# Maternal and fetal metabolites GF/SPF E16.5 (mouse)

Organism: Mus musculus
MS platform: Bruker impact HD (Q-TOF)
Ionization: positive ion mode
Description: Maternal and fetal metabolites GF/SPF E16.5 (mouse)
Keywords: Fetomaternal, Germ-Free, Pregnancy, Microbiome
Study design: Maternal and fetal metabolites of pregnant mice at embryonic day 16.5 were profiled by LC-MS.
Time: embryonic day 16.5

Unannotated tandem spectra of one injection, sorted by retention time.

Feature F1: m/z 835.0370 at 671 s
Large (50-100%): 184.074
Medium (10-50%): 550.330 / 831.555 / 832.585 / 835.033
Small (0-10%): 146.981 / 185.080 / 186.078 / 478.329 / 479.334 / 496.236 / 551.333 / 623.494 / 646.488 / 647.500 / 648.495 / 651.534 / 771.484 / 772.481 / 833.522

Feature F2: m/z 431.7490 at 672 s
Large (50-100%): 86.096 / 163.015 / 184.072 / 197.011 / 382.173
Medium (10-50%): 176.993 / 188.999 / 191.011 / 199.003 / 205.048 / 207.007 / 211.024 / 215.034 / 217.019 / 239.038 / 263.060 / 275.059 / 277.061 / 285.113 / 385.168 / 419.260 / 431.754

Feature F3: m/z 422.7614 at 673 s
Large (50-100%): 367.195
Medium (10-50%): 86.098 / 163.013 / 331.211 / 368.197 / 419.254 / 422.764
Small (0-10%): 81.070 / 127.111 / 133.049 / 142.026 / 171.119 / 175.031 / 179.039 / 180.040 / 184.077 / 185.086 / 200.116 / 209.045 / 241.953 / 335.202 / 338.179

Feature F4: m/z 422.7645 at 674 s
Large (50-100%): 367.194
Medium (10-50%): 86.094 / 368.199
Small (0-10%): 124.983 / 125.000 / 157.107 / 162.999 / 163.016 / 165.060 / 166.064 / 179.041 / 184.073 / 193.057 / 196.120 / 198.125 / 200.039 / 250.078 / 253.107 / 265.120 / 273.980 / 402.733 / 421.160

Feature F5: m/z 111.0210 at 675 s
Large (50-100%): 88.006 / 97.010 / 100.014
Medium (10-50%): 79.000 / 83.998 / 84.997 / 87.007 / 91.010 / 98.009 / 109.019
Small (0-10%): 101.944

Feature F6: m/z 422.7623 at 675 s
Large (50-100%): 367.194
Medium (10-50%): 187.113 / 238.053 / 368.197 / 421.229 / 422.766
Small (0-10%): 116.069 / 152.015 / 163.014 / 179.075 / 181.027 / 184.073 / 184.892 / 207.015 / 232.035 / 259.074 / 267.124 / 277.076 / 368.167 / 380.252 / 385.205 / 420.191

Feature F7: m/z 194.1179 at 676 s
Large (50-100%): 194.120
Medium (10-50%): 135.045 / 136.086 / 151.093
Small (0-10%): 175.098

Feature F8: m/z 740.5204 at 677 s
Large (50-100%): 184.074 / 599.502 / 740.518
Medium (10-50%): 239.239 / 313.276 / 600.506 / 601.508
Small (0-10%): 146.984 / 148.936 / 155.089 / 185.077 / 203.179 / 229.200 / 269.231 / 314.274 / 330.282 / 361.273 / 454.296 / 599.351 / 599.419 / 600.658 / 603.538

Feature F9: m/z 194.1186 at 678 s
Large (50-100%): 194.116
Medium (10-50%): 135.044
Small (0-10%): 109.099 / 113.081 / 151.099 / 154.983 / 177.109

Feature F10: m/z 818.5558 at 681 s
Large (50-100%): 184.074
Medium (10-50%): 818.554
Small (0-10%): 125.000 / 185.077 / 806.569 / 814.559 / 814.686 / 815.552 / 815.706

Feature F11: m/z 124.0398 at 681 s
Large (50-100%): 124.040
Small (0-10%): 107.061 / 115.964

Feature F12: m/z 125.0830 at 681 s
Large (50-100%): 83.058 / 107.063 / 115.965 / 116.071 / 116.969
Medium (10-50%): 117.961

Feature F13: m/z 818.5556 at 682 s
Large (50-100%): 184.074 / 818.556
Small (0-10%): 185.078 / 806.565 / 814.540 / 814.689 / 815.542 / 815.699 / 816.697

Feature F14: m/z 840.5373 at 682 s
Large (50-100%): 184.074
Medium (10-50%): 185.076 / 657.469 / 658.474 / 781.466 / 836.615 / 838.565 / 838.636 / 840.532
Small (0-10%): 86.097 / 125.000 / 342.307 / 551.340 / 651.532 / 652.542 / 653.558 / 654.573 / 782.466 / 836.543 / 837.036 / 837.547 / 837.620

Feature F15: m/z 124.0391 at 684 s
Large (50-100%): 124.040
Small (0-10%): 78.034 / 80.051

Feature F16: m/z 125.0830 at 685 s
Large (50-100%): 115.964
Medium (10-50%): 87.084 / 116.971

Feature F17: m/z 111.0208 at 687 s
Large (50-100%): 79.001 / 88.004
Medium (10-50%): 79.995 / 91.010 / 97.011 / 98.006 / 106.015 / 109.021
Small (0-10%): 89.004 / 100.013

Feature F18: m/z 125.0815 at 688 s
Large (50-100%): 125.078
Medium (10-50%): 74.938 / 107.061 / 116.975
Small (0-10%): 83.062

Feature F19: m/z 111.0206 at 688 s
Large (50-100%): 88.005 / 97.010
Medium (10-50%): 79.000 / 89.003 / 97.999 / 100.010

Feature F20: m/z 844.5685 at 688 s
Large (50-100%): 184.073
Medium (10-50%): 844.569
Small (0-10%): 185.073 / 186.078 / 841.571

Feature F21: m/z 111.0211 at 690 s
Large (50-100%): 79.001 / 88.006 / 97.011 / 100.014
Medium (10-50%): 79.997 / 83.997 / 84.996 / 89.002 / 92.003 / 99.001 / 101.107 / 102.036 / 105.010 / 105.996 / 106.019 / 109.021

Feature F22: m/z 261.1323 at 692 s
Large (50-100%): 261.135
Small (0-10%): 179.106 / 194.013 / 225.148 / 259.280

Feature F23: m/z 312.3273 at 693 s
Large (50-100%): 312.326
Medium (10-50%): 125.121 / 128.042 / 146.076 / 230.137 / 233.157 / 244.036 / 254.223 / 256.123 / 289.846
Small (0-10%): 88.077 / 151.038 / 226.121 / 251.164 / 270.275 / 310.200

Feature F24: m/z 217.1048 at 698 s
Large (50-100%): 217.105
Medium (10-50%): 112.952 / 143.969
Small (0-10%): 173.135 / 176.948

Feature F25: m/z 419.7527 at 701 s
Large (50-100%): 86.097 / 140.985 / 184.076 / 184.992 / 187.008 / 361.178
Medium (10-50%): 163.015 / 169.006 / 171.146 / 179.030 / 189.853 / 191.015 / 195.016 / 202.997 / 207.075 / 215.015 / 229.041 / 250.117 / 341.193 / 358.164 / 373.705 / 418.214

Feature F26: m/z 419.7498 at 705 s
Large (50-100%): 86.098 / 361.168
Medium (10-50%): 125.001 / 154.995 / 163.012 / 166.065 / 167.017 / 169.015 / 176.994 / 181.024 / 182.991 / 184.071 / 189.001 / 211.031 / 215.026 / 217.027 / 223.026 / 225.042 / 226.018 / 251.018 / 263.055 / 358.174

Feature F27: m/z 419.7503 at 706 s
Large (50-100%): 184.072 / 361.170
Medium (10-50%): 124.999 / 163.016 / 166.995 / 167.015 / 193.027 / 211.028 / 215.013 / 219.068 / 223.020 / 263.060 / 289.147 / 292.127 / 344.682 / 358.171 / 359.169 / 362.173 / 363.162 / 366.204 / 418.246 / 419.744

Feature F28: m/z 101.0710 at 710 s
Large (50-100%): 101.072
Small (0-10%): 89.004

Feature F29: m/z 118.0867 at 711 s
Large (50-100%): 118.086
Small (0-10%): 95.946

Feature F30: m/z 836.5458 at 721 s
Large (50-100%): 184.074 / 651.537
Medium (10-50%): 652.535 / 773.505 / 832.577 / 833.577 / 834.592 / 836.547
Small (0-10%): 144.092 / 146.980 / 185.076 / 341.295 / 385.283 / 649.518 / 650.519 / 653.551 / 772.508 / 775.509 / 782.569 / 830.586

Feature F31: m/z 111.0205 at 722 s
Large (50-100%): 88.003 / 98.006
Medium (10-50%): 78.999 / 93.002 / 97.010 / 97.072 / 102.956 / 109.020 / 111.020
Small (0-10%): 97.114

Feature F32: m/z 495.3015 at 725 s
Large (50-100%): 495.299
Medium (10-50%): 493.330
Small (0-10%): 119.000 / 184.077 / 197.012 / 204.038 / 279.965 / 295.047 / 313.270 / 323.218 / 337.259 / 347.103 / 363.201 / 403.214 / 407.247 / 422.230 / 435.684 / 437.073 / 450.270 / 455.220 / 493.228 / 493.401

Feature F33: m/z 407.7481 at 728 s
Large (50-100%): 337.167
Medium (10-50%): 86.096 / 159.040 / 163.016 / 164.023 / 171.036 / 174.988 / 184.073 / 185.013 / 195.067 / 198.991 / 199.027 / 203.031 / 236.859 / 239.059 / 258.027 / 260.003 / 283.271 / 334.169 / 378.748 / 405.265 / 407.751

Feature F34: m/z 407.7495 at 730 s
Large (50-100%): 86.097 / 337.168
Medium (10-50%): 125.001 / 163.014 / 165.022 / 169.004 / 181.030 / 184.077 / 185.013 / 185.054 / 195.054 / 199.000 / 209.018 / 226.047 / 239.040 / 258.004 / 259.994 / 334.171 / 338.175 / 339.160 / 358.702 / 407.752

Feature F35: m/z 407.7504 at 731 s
Large (50-100%): 337.170
Medium (10-50%): 102.095 / 163.020 / 170.998 / 176.981 / 181.026 / 181.051 / 183.033 / 184.075 / 184.989 / 225.044 / 293.108 / 331.177 / 334.165 / 338.168 / 339.163 / 340.161 / 341.188
Small (0-10%): 124.996 / 179.034 / 207.067 / 327.296

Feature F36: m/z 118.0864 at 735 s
Large (50-100%): 118.087
Small (0-10%): 104.940

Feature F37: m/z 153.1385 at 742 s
Large (50-100%): 153.139
Medium (10-50%): 90.069

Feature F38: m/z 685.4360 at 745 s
Large (50-100%): 685.439
Medium (10-50%): 184.074 / 355.073
Small (0-10%): 124.995 / 158.135 / 223.064 / 225.042 / 267.007 / 285.003 / 286.025 / 341.020 / 356.069 / 359.026 / 371.112 / 429.087 / 445.119 / 495.279 / 553.983 / 608.402 / 609.406 / 665.464 / 666.460

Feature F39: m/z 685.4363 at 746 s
Large (50-100%): 685.436
Medium (10-50%): 184.076
Small (0-10%): 176.141 / 223.064 / 225.040 / 247.006 / 279.031 / 289.104 / 299.070 / 308.115 / 319.238 / 328.083 / 411.358 / 440.204 / 445.890 / 447.127 / 478.336 / 497.271 / 608.397 / 609.397 / 665.470 / 683.350

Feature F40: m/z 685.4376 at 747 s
Large (50-100%): 685.436
Medium (10-50%): 184.074
Small (0-10%): 101.077 / 181.123 / 297.078 / 371.926 / 384.152 / 439.210 / 440.213 / 497.296 / 552.332 / 553.333 / 584.394 / 599.867 / 608.402 / 612.259 / 661.160 / 664.455 / 665.462 / 682.604 / 683.429 / 683.477

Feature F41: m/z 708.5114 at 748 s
Large (50-100%): 495.265 / 607.389 / 663.456 / 708.510
Medium (10-50%): 184.072 / 327.074 / 383.143 / 439.206 / 440.207 / 496.262 / 551.330 / 552.328 / 608.387 / 664.452
Small (0-10%): 117.091 / 363.172 / 478.545 / 497.277 / 665.462 / 705.461 / 706.496 / 706.771

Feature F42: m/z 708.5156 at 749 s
Large (50-100%): 439.205 / 495.266 / 607.395 / 663.452 / 708.512
Medium (10-50%): 184.074 / 327.076 / 383.137 / 440.205 / 496.270 / 551.333 / 552.333 / 608.391 / 664.450 / 706.783
Small (0-10%): 451.454 / 497.267 / 666.477 / 704.792 / 705.513 / 705.588 / 706.478

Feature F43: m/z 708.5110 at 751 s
Large (50-100%): 495.266 / 551.328 / 663.453 / 708.512
Medium (10-50%): 184.075 / 383.142 / 439.204 / 496.267 / 552.335 / 607.388 / 608.394 / 664.455
Small (0-10%): 251.048 / 327.080 / 440.209 / 441.213 / 497.282 / 607.330 / 652.465 / 665.446 / 705.484 / 706.767

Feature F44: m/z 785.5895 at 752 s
Large (50-100%): 184.074
Medium (10-50%): 782.568
Small (0-10%): 125.000 / 185.077 / 781.555 / 783.571 / 785.589

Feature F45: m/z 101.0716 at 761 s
Large (50-100%): 101.072
Medium (10-50%): 100.514
Small (0-10%): 100.076

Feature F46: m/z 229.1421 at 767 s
Large (50-100%): 229.142
Medium (10-50%): 115.962 / 119.978 / 189.103 / 190.119 / 204.991
Small (0-10%): 118.950 / 168.061 / 173.093 / 202.121

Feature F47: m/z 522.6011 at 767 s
Large (50-100%): 522.598
Small (0-10%): 85.100 / 115.957 / 118.086 / 137.132 / 163.013 / 184.076 / 193.054 / 223.058 / 267.211 / 270.329 / 281.271 / 318.813 / 325.197 / 356.200 / 411.162 / 436.048 / 466.072 / 480.521 / 519.274 / 520.259 / 520.559

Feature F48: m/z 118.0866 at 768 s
Large (50-100%): 118.088
Medium (10-50%): 116.970 / 117.959
Small (0-10%): 117.014 / 117.064 / 117.108

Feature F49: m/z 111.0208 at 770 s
Large (50-100%): 88.005 / 97.010 / 100.012 / 111.017
Medium (10-50%): 89.004 / 109.022 / 109.074

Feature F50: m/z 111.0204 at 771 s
Large (50-100%): 88.004
Medium (10-50%): 78.999 / 83.998 / 89.004 / 91.011 / 93.004 / 97.007 / 106.012 / 109.006 / 109.018
Small (0-10%): 100.922

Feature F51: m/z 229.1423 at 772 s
Large (50-100%): 229.141
Small (0-10%): 98.063 / 116.951 / 129.963 / 145.950 / 148.088 / 182.968 / 184.900 / 186.984 / 189.114

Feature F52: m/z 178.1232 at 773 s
Large (50-100%): 178.125
Medium (10-50%): 119.048 / 135.927 / 136.079
Small (0-10%): 81.045 / 125.071 / 133.103 / 137.093

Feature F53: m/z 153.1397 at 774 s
Large (50-100%): 153.141
Small (0-10%): 110.071 / 112.113 / 135.093

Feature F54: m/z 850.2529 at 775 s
Large (50-100%): 184.075 / 355.071 / 848.552
Medium (10-50%): 124.998 / 225.045 / 281.052 / 299.063 / 305.980 / 356.070 / 371.104 / 431.103 / 446.122 / 597.498 / 669.482 / 721.483 / 765.420 / 766.436 / 780.562 / 782.567 / 793.491 / 846.552 / 847.627

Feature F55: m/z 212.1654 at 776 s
Large (50-100%): 130.086 / 212.163
Medium (10-50%): 97.047 / 144.064 / 152.007 / 152.056 / 165.142 / 169.984

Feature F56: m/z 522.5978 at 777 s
Large (50-100%): 522.600
Small (0-10%): 179.007 / 184.074 / 184.897 / 217.025 / 319.112 / 325.312 / 355.199 / 365.920 / 367.927 / 391.309 / 413.969 / 434.510 / 445.283 / 458.963 / 481.247 / 493.111 / 519.280 / 520.304 / 520.363 / 520.487 / 520.600

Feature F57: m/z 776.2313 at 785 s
Large (50-100%): 184.074 / 355.070 / 371.099
Medium (10-50%): 146.982 / 223.064 / 225.044 / 266.997 / 281.049 / 285.008 / 297.081 / 299.064 / 356.068 / 360.030 / 372.105 / 373.094 / 429.086 / 445.124 / 575.505 / 597.484 / 631.555 / 721.482 / 776.231

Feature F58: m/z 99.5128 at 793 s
Large (50-100%): 79.000 / 88.005
Medium (10-50%): 89.002 / 96.908 / 97.013 / 97.104 / 97.131

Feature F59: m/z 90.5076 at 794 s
Large (50-100%): 88.006
Medium (10-50%): 78.998 / 88.505

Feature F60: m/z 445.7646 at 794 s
Large (50-100%): 184.074
Medium (10-50%): 86.098 / 117.069 / 142.981 / 145.989 / 163.015 / 164.022 / 176.997 / 179.014 / 185.072 / 201.007 / 205.051 / 217.026 / 233.069 / 235.050 / 251.043 / 255.020 / 271.100 / 277.070 / 351.182 / 382.169 / 385.164

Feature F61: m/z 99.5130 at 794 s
Large (50-100%): 88.004 / 97.009
Medium (10-50%): 78.999 / 80.001 / 88.989 / 89.003 / 91.009 / 92.953 / 92.998 / 98.006
Small (0-10%): 84.996 / 85.945 / 93.944 / 95.002 / 97.114

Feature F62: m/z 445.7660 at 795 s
Large (50-100%): 86.098 / 184.075 / 382.173 / 385.169
Medium (10-50%): 95.087 / 125.000 / 152.993 / 163.016 / 167.004 / 176.994 / 177.021 / 181.032 / 189.007 / 191.008 / 199.004 / 211.027 / 229.006 / 237.041 / 237.080 / 383.154 / 387.161 / 445.764

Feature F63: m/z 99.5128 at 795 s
Large (50-100%): 88.005 / 97.011
Medium (10-50%): 79.001 / 83.999 / 89.001 / 92.948 / 98.006
Small (0-10%): 75.947 / 79.996 / 87.008 / 92.876
